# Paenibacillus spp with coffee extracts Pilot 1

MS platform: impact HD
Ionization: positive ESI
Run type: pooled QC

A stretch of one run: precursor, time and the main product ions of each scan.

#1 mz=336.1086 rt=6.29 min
- 90.938:92
- 104.955:999
- 172.954:74
- 184.862:96
- 186.969:204
- 254.965:45
- 336.108:517

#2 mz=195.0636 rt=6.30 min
- 70.022:36
- 83.019:98
- 98.023:37
- 109.004:80
- 110.035:296
- 123.009:289
- 124.078:31
- 138.034:999
- 139.038:50
- 154.048:38
- 195.064:245

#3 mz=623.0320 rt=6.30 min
- 228.961:120
- 245.919:47
- 247.911:38
- 248.963:40
- 269.921:51
- 274.917:41
- 287.934:52
- 289.929:115
- 290.912:44
- 291.922:38
- 292.912:36
- 311.935:55
- 329.944:78
- 331.941:138
- 333.938:40
- 349.953:45
- 351.947:90
- 353.944:68
- 373.956:46
- 391.963:42
- 393.964:263
- 395.959:40
- 411.970:37
- 413.969:191
- 415.966:143
- 455.982:233
- 457.976:58
- 475.989:280
- 477.985:422
- 478.986:42
- 540.004:999
- 541.005:110
- 558.016:334
- 623.032:864

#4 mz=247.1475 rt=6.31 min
- 107.023:76
- 120.045:44
- 124.054:999
- 125.055:39
- 148.058:285
- 165.088:102
- 184.864:38

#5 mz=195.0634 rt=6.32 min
- 69.001:45
- 70.021:40
- 83.019:87
- 109.001:47
- 110.035:341
- 123.009:255
- 138.035:999
- 139.039:37
- 154.046:35
- 195.063:335

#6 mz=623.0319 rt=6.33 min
- 125.959:71
- 228.962:100
- 247.914:35
- 269.918:47
- 287.930:50
- 289.926:75
- 290.912:45
- 291.920:39
- 292.909:40
- 309.940:53
- 311.933:72
- 329.946:35
- 331.941:105
- 351.950:102
- 352.932:37
- 353.943:55
- 371.958:44
- 373.955:39
- 393.960:263
- 395.958:41
- 413.969:205
- 415.965:175
- 455.981:198
- 457.977:106
- 475.989:214
- 477.983:450
- 540.003:999
- 541.007:84
- 558.015:312
- 559.018:48
- 623.032:800

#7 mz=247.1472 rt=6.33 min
- 80.906:56
- 98.023:43
- 104.954:34
- 107.023:101
- 120.047:62
- 124.053:999
- 148.056:229
- 165.086:93

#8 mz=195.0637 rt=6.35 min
- 83.020:77
- 97.002:48
- 98.021:61
- 109.004:74
- 110.035:360
- 123.009:161
- 138.035:999
- 139.038:55
- 154.042:57
- 195.063:334

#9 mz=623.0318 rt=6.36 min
- 125.958:43
- 167.975:42
- 228.962:128
- 247.914:46
- 269.921:51
- 287.933:62
- 289.926:68
- 290.914:45
- 292.908:43
- 329.943:45
- 331.943:143
- 333.937:48
- 351.950:80
- 353.941:40
- 373.953:46
- 393.962:257
- 413.970:178
- 415.964:162
- 416.957:43
- 455.982:217
- 457.979:66
- 475.989:209
- 477.985:409
- 540.003:999
- 541.005:77
- 558.014:338
- 623.031:928

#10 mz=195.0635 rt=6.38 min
- 83.018:31
- 98.020:47
- 109.003:66
- 110.036:324
- 123.009:126
- 138.035:999
- 139.037:79
- 153.037:35
- 195.064:257

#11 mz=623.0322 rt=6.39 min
- 125.957:40
- 167.974:46
- 228.963:134
- 247.915:42
- 269.921:38
- 287.935:69
- 289.929:83
- 290.909:50
- 291.923:50
- 311.934:47
- 329.943:43
- 331.944:125
- 333.937:55
- 351.947:90
- 352.929:42
- 353.948:55
- 354.929:39
- 373.958:52
- 393.963:285
- 411.975:45
- 413.970:157
- 415.966:129
- 455.982:244
- 457.980:57
- 475.990:248
- 477.984:408
- 478.983:72
- 540.003:973
- 541.005:103
- 558.015:280
- 559.021:50
- 623.032:999

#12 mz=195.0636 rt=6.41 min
- 83.019:56
- 98.022:45
- 110.035:201
- 123.009:114
- 138.035:999
- 139.040:35
- 154.042:71
- 195.063:158

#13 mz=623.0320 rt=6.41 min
- 125.958:38
- 228.960:87
- 269.920:40
- 274.916:34
- 289.929:55
- 290.910:36
- 291.924:50
- 331.942:98
- 333.939:47
- 351.950:98
- 353.946:47
- 373.954:49
- 393.961:194
- 395.954:56
- 413.970:154
- 415.963:134
- 455.982:178
- 457.982:53
- 475.989:228
- 477.984:380
- 478.986:43
- 540.003:999
- 541.006:98
- 558.016:245
- 623.032:846

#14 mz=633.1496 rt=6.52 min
- 184.864:43
- 186.968:26
- 196.967:19
- 223.041:35
- 224.862:19
- 283.035:19
- 299.051:20
- 308.870:19
- 329.227:32
- 346.776:24
- 355.055:28
- 356.058:29
- 357.055:67
- 358.057:20
- 359.016:23
- 361.018:24
- 373.081:17
- 431.079:17
- 633.150:999

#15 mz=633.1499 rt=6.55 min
- 128.921:22
- 184.863:82
- 185.867:23
- 186.969:21
- 214.948:19
- 223.043:28
- 224.039:25
- 225.038:18
- 228.962:85
- 266.872:30
- 284.993:26
- 299.044:36
- 301.045:25
- 329.229:203
- 330.229:27
- 346.778:37
- 356.056:34
- 357.058:50
- 358.056:23
- 366.833:18
- 375.081:19
- 424.757:19
- 633.150:999

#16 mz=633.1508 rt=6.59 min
- 104.955:65
- 184.863:213
- 225.018:80
- 228.963:57
- 268.980:67
- 284.995:76
- 299.048:59
- 301.040:99
- 329.229:788
- 330.234:94
- 346.781:84
- 357.055:97
- 358.059:58
- 633.149:999

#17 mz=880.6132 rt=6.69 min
- 175.108:23
- 186.098:74
- 254.964:26
- 389.241:52
- 413.256:36
- 438.282:57
- 438.781:32
- 467.302:27
- 496.321:27
- 525.344:49
- 554.365:31
- 583.891:28
- 612.410:25
- 670.463:38
- 729.047:26
- 838.054:33
- 853.584:34
- 864.091:27
- 877.065:29
- 880.612:999

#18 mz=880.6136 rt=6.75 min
- 157.091:22
- 186.101:25
- 197.092:17
- 215.124:21
- 268.979:16
- 273.177:17
- 284.797:23
- 346.775:20
- 409.262:27
- 438.276:17
- 438.782:17
- 467.304:33
- 496.327:32
- 525.351:22
- 525.843:17
- 554.367:18
- 563.371:22
- 583.392:38
- 583.892:22
- 612.415:21
- 612.911:17
- 641.435:23
- 642.436:21
- 793.793:16
- 798.043:17
- 837.580:16
- 842.092:20
- 856.909:17
- 878.103:28
- 878.349:17
- 878.606:27
- 879.089:21
- 880.611:999

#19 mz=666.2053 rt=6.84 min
- 104.956:115
- 162.878:33
- 172.949:37
- 184.863:99
- 185.865:41
- 186.968:54
- 214.947:59
- 228.965:81
- 266.875:97
- 268.977:44
- 284.796:50
- 286.795:35
- 346.774:39
- 386.763:49
- 409.259:45
- 430.891:50
- 438.284:78
- 495.265:171
- 496.262:46
- 497.278:39
- 519.261:220
- 520.267:76
- 525.349:38
- 551.325:146
- 552.329:46
- 583.391:39
- 607.388:58
- 622.025:40
- 663.451:82
- 664.453:47
- 666.202:999

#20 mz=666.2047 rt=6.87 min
- 104.956:43
- 184.862:78
- 186.971:43
- 195.068:36
- 228.965:46
- 245.131:26
- 266.875:67
- 268.980:93
- 284.803:38
- 310.820:33
- 313.185:31
- 346.775:45
- 359.014:33
- 409.251:28
- 409.757:26
- 438.282:28
- 467.303:32
- 495.263:52
- 496.264:33
- 519.256:311
- 520.264:47
- 551.331:60
- 607.390:56
- 608.404:28
- 621.422:27
- 663.450:34
- 664.464:33
- 666.201:999

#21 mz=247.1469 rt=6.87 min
- 82.903:31
- 83.019:40
- 107.025:86
- 124.053:999
- 148.056:279
- 165.086:101
- 184.863:42

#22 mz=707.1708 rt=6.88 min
- 104.955:33
- 184.862:122
- 226.855:25
- 228.964:46
- 284.996:25
- 299.051:27
- 346.779:22
- 355.053:23
- 356.059:30
- 357.050:25
- 384.779:21
- 495.260:31
- 551.325:50
- 607.392:52
- 608.388:22
- 666.205:37
- 666.955:21
- 707.169:999

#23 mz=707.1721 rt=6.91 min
- 104.955:51
- 184.863:93
- 186.971:30
- 228.963:37
- 346.770:32
- 495.260:59
- 551.331:112
- 552.333:40
- 607.394:68
- 663.453:33
- 664.453:32
- 666.205:75
- 666.448:52
- 707.170:999

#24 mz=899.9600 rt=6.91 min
- 117.056:48
- 172.954:36
- 184.868:36
- 266.876:47
- 313.187:48
- 438.277:54
- 496.325:73
- 496.826:48
- 525.341:41
- 554.364:58
- 570.052:40
- 809.301:46
- 852.823:76
- 865.098:38
- 880.280:360
- 880.611:577
- 880.955:307
- 881.281:343
- 881.620:53
- 881.942:39
- 895.617:61
- 895.949:72
- 896.301:81
- 899.961:999

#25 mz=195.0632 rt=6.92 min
- 83.019:80
- 98.022:33
- 110.036:338
- 123.010:148
- 138.034:999
- 139.037:50
- 195.065:185

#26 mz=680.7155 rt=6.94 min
- 104.955:58
- 132.954:57
- 172.956:85
- 184.862:109
- 228.960:139
- 268.981:79
- 284.798:139
- 342.207:70
- 346.776:60
- 409.266:59
- 519.261:457
- 520.266:86
- 551.328:78
- 554.372:62
- 660.125:63
- 665.954:140
- 666.220:159
- 666.460:390
- 666.711:127
- 677.216:210
- 677.463:167
- 677.713:115
- 678.439:100
- 680.716:999

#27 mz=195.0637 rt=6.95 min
- 83.019:58
- 109.004:46
- 110.035:318
- 123.009:296
- 138.035:999
- 139.037:41
- 195.063:320

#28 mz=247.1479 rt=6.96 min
- 65.987:44
- 107.024:118
- 124.053:999
- 125.053:43
- 148.057:249
- 165.085:69

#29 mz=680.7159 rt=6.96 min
- 104.955:49
- 176.985:53
- 184.863:124
- 186.971:144
- 214.943:81
- 228.964:87
- 346.773:68
- 366.808:75
- 371.225:63
- 435.947:58
- 495.260:53
- 519.257:434
- 551.331:57
- 665.956:119
- 666.213:166
- 666.461:133
- 666.713:250
- 676.956:53
- 677.215:150
- 677.471:148
- 677.940:68
- 680.716:999

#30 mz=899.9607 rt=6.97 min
- 438.279:69
- 446.708:80
- 467.303:84
- 525.348:53
- 554.385:48
- 583.401:45
- 612.408:60
- 641.429:86
- 641.934:67
- 852.314:67
- 871.517:51
- 880.278:642
- 880.614:505
- 880.946:521
- 881.213:50
- 881.278:219
- 881.617:101
- 881.950:50
- 882.598:58
- 895.955:47
- 896.285:69
- 896.607:49
- 897.532:46
- 899.959:999

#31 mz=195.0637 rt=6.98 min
- 83.019:57
- 109.004:57
- 110.035:231
- 123.009:277
- 138.035:999
- 139.038:58
- 154.045:41
- 195.063:225

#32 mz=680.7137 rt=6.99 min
- 106.931:55
- 172.954:70
- 184.863:144
- 214.945:60
- 228.961:155
- 266.876:77
- 268.983:119
- 284.795:132
- 346.776:63
- 366.805:81
- 519.258:459
- 520.252:75
- 551.320:64
- 608.387:63
- 665.953:234
- 666.206:94
- 666.453:115
- 666.703:175
- 676.964:62
- 677.217:149
- 677.461:208
- 677.707:134
- 677.969:65
- 678.205:74
- 680.716:999

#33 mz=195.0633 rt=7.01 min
- 67.993:37
- 83.018:38
- 98.025:37
- 109.004:40
- 110.036:334
- 123.008:219
- 138.035:999
- 139.037:80
- 151.072:41
- 195.063:335

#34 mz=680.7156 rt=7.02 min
- 104.953:54
- 184.865:109
- 186.972:58
- 214.946:102
- 228.963:95
- 254.965:111
- 266.868:60
- 268.982:115
- 346.773:59
- 399.245:53
- 424.764:53
- 437.012:50
- 438.279:71
- 468.315:54
- 495.257:54
- 519.258:359
- 520.266:86
- 551.334:96
- 554.366:59
- 607.382:92
- 663.456:88
- 665.949:166
- 666.201:211
- 666.460:142
- 666.712:115
- 677.210:187
- 677.454:156
- 677.728:77
- 677.955:114
- 680.716:999

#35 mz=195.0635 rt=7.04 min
- 83.019:112
- 98.021:37
- 109.004:49
- 110.035:277
- 123.010:188
- 138.035:999
- 139.038:76
- 154.046:65
- 195.063:276

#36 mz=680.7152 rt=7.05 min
- 71.939:40
- 104.956:59
- 176.043:44
- 184.862:98
- 186.101:40
- 186.973:59
- 204.894:45
- 214.954:42
- 228.961:89
- 254.962:42
- 266.880:39
- 268.984:46
- 284.797:35
- 366.805:54
- 409.264:34
- 438.282:45
- 467.315:34
- 519.259:238
- 520.260:41
- 525.346:36
- 551.341:39
- 554.366:36
- 607.390:37
- 654.949:39
- 665.955:114
- 666.208:144
- 666.457:134
- 666.705:40
- 666.955:83
- 677.210:113
- 677.470:75
- 677.711:91
- 677.976:36
- 680.716:999

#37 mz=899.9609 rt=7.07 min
- 99.045:31
- 104.956:49
- 157.077:53
- 184.864:42
- 186.098:32
- 266.880:35
- 342.209:31
- 409.255:31
- 438.279:40
- 438.784:37
- 496.323:55
- 525.345:61
- 554.370:38
- 554.873:48
- 612.934:32
- 816.078:43
- 828.166:34
- 836.671:33
- 852.836:39
- 853.077:33
- 857.083:37
- 864.069:37
- 872.602:32
- 878.076:31
- 880.281:418
- 880.615:564
- 880.950:431
- 881.283:235
- 881.623:148
- 881.964:36
- 882.282:45
- 896.293:41
- 896.617:37
- 897.109:33
- 899.961:999

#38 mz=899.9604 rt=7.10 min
- 104.956:54
- 186.097:48
- 228.965:35
- 233.156:33
- 240.944:33
- 268.984:33
- 283.807:33
- 305.861:32
- 409.255:55
- 438.291:50
- 438.776:37
- 467.301:41
- 467.806:41
- 472.892:36
- 525.346:54
- 583.393:36
- 640.927:33
- 670.455:45
- 816.562:43
- 847.249:31
- 852.330:49
- 852.562:39
- 852.829:46
- 880.275:492
- 880.613:759
- 880.779:42
- 880.947:548
- 881.052:36
- 881.282:206
- 881.615:129
- 881.949:43
- 884.936:32
- 896.610:45
- 896.946:36
- 898.090:36
- 899.962:999

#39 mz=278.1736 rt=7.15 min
- 84.038:113
- 91.015:385
- 105.033:502
- 115.021:73
- 117.035:572
- 118.037:50
- 129.038:116
- 141.039:108
- 153.042:70
- 155.056:374
- 178.051:240
- 179.058:128
- 190.056:56
- 191.060:999
- 192.066:214
- 193.079:118
- 203.060:169
- 204.067:251
- 205.080:366
- 217.078:86
- 218.088:667
- 219.091:98
- 233.112:634
- 234.114:50
- 278.171:102

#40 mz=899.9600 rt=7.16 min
- 184.863:23
- 228.966:25
- 240.946:24
- 273.175:29
- 438.277:35
- 467.303:25
- 495.319:29
- 496.321:26
- 496.839:39
- 525.847:32
- 641.928:26
- 798.548:25
- 837.537:23
- 841.590:29
- 852.575:23
- 852.829:50
- 853.817:29
- 856.127:25
- 860.942:22
- 877.857:39
- 880.280:346
- 880.615:532
- 880.946:286
- 881.283:277
- 881.622:68
- 881.969:36
- 882.285:36
- 894.618:24
- 895.644:22
- 895.955:29
- 899.960:999
